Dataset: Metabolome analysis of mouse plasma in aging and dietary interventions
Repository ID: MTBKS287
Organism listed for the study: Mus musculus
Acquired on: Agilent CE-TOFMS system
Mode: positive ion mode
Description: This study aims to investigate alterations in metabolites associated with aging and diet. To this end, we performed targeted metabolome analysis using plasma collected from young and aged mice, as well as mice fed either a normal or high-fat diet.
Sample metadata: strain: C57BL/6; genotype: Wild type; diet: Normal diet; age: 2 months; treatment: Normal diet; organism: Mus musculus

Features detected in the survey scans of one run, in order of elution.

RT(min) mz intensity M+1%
50.30 457.353 2.8e3 -
50.31 65.818 1.2e4 -
50.31 425.220 7.0e3 -
50.31 66.568 4.7e3 -
50.33 297.239 3.0e3 22
50.33 68.072 2.7e3 -
50.33 67.337 2.6e3 -
50.34 66.625 4.6e3 -
50.35 116.986 5.3e3 -
50.36 165.063 3.9e3 22
50.39 65.991 8.9e3 -
50.41 65.916 9.8e3 -
50.41 66.545 5.0e3 -
50.41 67.238 2.8e3 -
50.43 66.705 4.4e3 -
50.43 68.019 4.1e3 -
50.44 66.733 4.0e3 -
50.44 107.069 3.9e3 -
50.44 67.323 2.6e3 -
50.48 66.766 3.9e3 -
50.49 83.149 2.7e3 -
50.50 116.986 4.5e3 -
50.51 66.253 7.9e3 -
50.51 162.995 3.7e3 -
50.55 182.033 3.4e3 -
50.58 153.030 7.4e3 -
50.58 162.991 5.5e3 -
50.59 66.024 9.0e3 -
50.60 66.343 6.3e3 -
50.60 107.069 4.2e3 -
50.61 66.282 7.4e3 -
50.61 162.996 3.4e3 -
50.63 151.095 3.6e3 -
50.66 67.021 3.2e3 -
50.66 87.080 2.7e3 -
50.68 97.171 6.6e3 -
50.68 97.212 3.9e3 -
50.68 83.149 3.0e3 -
50.70 65.874 1.1e4 -
50.70 425.220 6.1e3 -
50.74 68.022 3.9e3 -
50.78 134.997 5.0e3 -
50.79 297.239 2.8e3 -
50.79 67.294 2.7e3 -
50.81 164.984 2.8e3 -
50.83 68.017 3.8e3 -
50.84 116.996 5.2e3 -
50.85 457.346 2.6e3 -
50.86 66.024 8.5e3 -
50.86 413.324 3.8e3 -
50.89 135.002 6.2e3 -
50.89 66.625 4.5e3 -
50.89 162.991 4.0e3 -
50.89 84.960 3.0e3 -
50.91 425.213 6.4e3 -
50.95 377.323 3.0e3 -
50.95 297.245 2.5e3 -
50.99 65.790 1.2e4 -
50.99 66.024 8.8e3 -
51.00 66.738 4.1e3 -
51.01 66.352 6.3e3 -
51.01 107.069 3.7e3 -
51.03 64.975 2.5e3 -
51.04 65.818 1.2e4 -
51.04 67.181 3.2e3 -
51.06 66.343 6.4e3 -
51.08 297.239 2.6e3 -
51.08 135.022 2.5e3 -
51.09 66.601 4.4e3 -
51.09 107.073 3.6e3 -
51.11 93.053 3.7e3 -
51.11 162.990 3.5e3 -
51.13 151.089 4.0e3 -
51.16 457.353 2.9e3 -
51.17 116.986 4.7e3 -
51.17 68.017 4.0e3 -
51.17 151.095 3.9e3 -
51.17 117.009 3.0e3 -
51.18 66.230 8.1e3 -
51.21 66.540 5.0e3 -
51.24 66.314 6.8e3 -
51.24 66.813 3.5e3 -
51.24 66.851 3.5e3 -
51.26 65.977 9.3e3 -
51.29 425.220 6.3e3 -
51.29 297.245 2.5e3 -
51.30 116.996 7.1e3 -
51.30 84.961 3.1e3 -
51.31 162.995 4.5e3 -
51.31 93.050 4.1e3 -
51.33 165.063 3.8e3 -
51.34 69.000 4.8e3 -
51.35 107.073 3.8e3 -
51.36 66.738 3.9e3 -
51.38 162.990 4.0e3 -
51.39 369.302 4.6e3 -
51.41 182.033 2.8e3 -
51.41 67.271 2.7e3 -
51.46 66.907 3.4e3 -
51.46 297.239 2.7e3 -
51.47 67.247 2.8e3 -
51.49 66.719 4.0e3 -
51.50 68.022 4.1e3 -
51.50 83.149 3.0e3 -
51.51 377.330 3.4e3 -
51.55 107.069 4.2e3 -
51.56 66.229 8.6e3 -
51.56 93.053 3.2e3 -
51.57 69.000 5.2e3 -
51.57 297.239 3.2e3 -
51.57 67.200 3.0e3 -
51.58 51.106 2.6e3 -
51.59 162.991 3.7e3 -
51.60 165.059 4.4e3 -
51.60 162.995 3.9e3 -
51.61 66.160 1.2e4 -
51.61 182.038 2.8e3 -
51.63 87.081 2.7e3 -
51.64 68.020 4.0e3 -
51.65 107.073 3.9e3 -
51.66 67.261 2.8e3 -
51.67 66.295 7.1e3 -
51.67 66.559 4.6e3 -
51.67 134.996 4.6e3 -
51.68 425.220 6.7e3 -
51.69 93.050 4.1e3 -
51.70 151.089 4.2e3 -
51.71 67.026 3.2e3 -
51.73 97.216 2.6e3 -
51.75 65.944 9.4e3 -
51.75 66.230 7.8e3 -
51.76 64.017 4.4e3 -
51.77 65.921 9.6e3 -
51.77 165.063 4.0e3 -
51.77 457.345 2.7e3 -
51.78 162.991 4.4e3 -
51.78 67.351 2.5e3 -
51.80 68.996 5.5e3 -
51.85 135.002 5.6e3 -
51.86 67.219 2.8e3 -
51.86 74.136 2.5e3 -
51.89 68.023 3.9e3 -
51.89 117.010 2.7e3 -
51.90 116.986 5.4e3 -
51.90 162.996 3.9e3 -
51.95 297.239 2.8e3 21
51.97 425.213 6.5e3 -
51.97 66.679 4.4e3 -
51.97 164.984 2.6e3 -
51.98 134.997 5.4e3 -
51.98 162.991 4.8e3 -
51.99 66.371 6.2e3 -
51.99 135.002 5.5e3 -
52.00 377.323 3.3e3 -
52.03 66.747 3.8e3 -
52.04 66.568 5.1e3 -
52.05 93.050 3.9e3 -
52.05 68.017 3.9e3 -
52.06 377.330 3.0e3 -
52.07 66.333 6.4e3 -
52.09 165.059 4.3e3 -
52.10 93.053 3.9e3 -
52.10 197.224 2.5e3 -
52.11 64.984 2.7e3 -
52.18 65.991 8.8e3 -
52.18 93.050 4.0e3 -
52.18 67.309 2.5e3 -
52.20 68.998 5.2e3 -
52.20 64.016 3.6e3 -
52.20 67.351 2.6e3 -
52.21 66.907 3.3e3 -
52.21 117.010 2.8e3 -
52.23 66.375 6.1e3 -
52.24 66.521 4.9e3 -
52.27 66.884 3.2e3 -
52.28 107.073 3.8e3 -
52.31 457.353 3.1e3 -
52.33 84.962 2.5e3 -
52.34 162.991 4.1e3 -
52.40 68.998 5.7e3 -
52.41 66.615 4.5e3 -
52.41 68.019 3.9e3 -
52.43 65.851 1.1e4 -
52.43 165.063 4.3e3 -
52.43 162.996 4.3e3 -
52.43 84.961 3.1e3 -
52.44 66.333 6.6e3 -
52.45 135.002 6.2e3 -
52.45 151.095 3.9e3 -
52.45 66.888 3.6e3 -
52.46 93.053 3.4e3 -
52.47 66.700 4.0e3 -
52.47 93.050 3.9e3 -
52.48 425.213 6.7e3 -
52.48 66.587 4.7e3 -
52.48 67.332 2.7e3 -
52.49 83.149 3.0e3 -
52.50 67.021 3.2e3 -
52.50 67.375 2.5e3 -
52.51 66.399 6.0e3 -
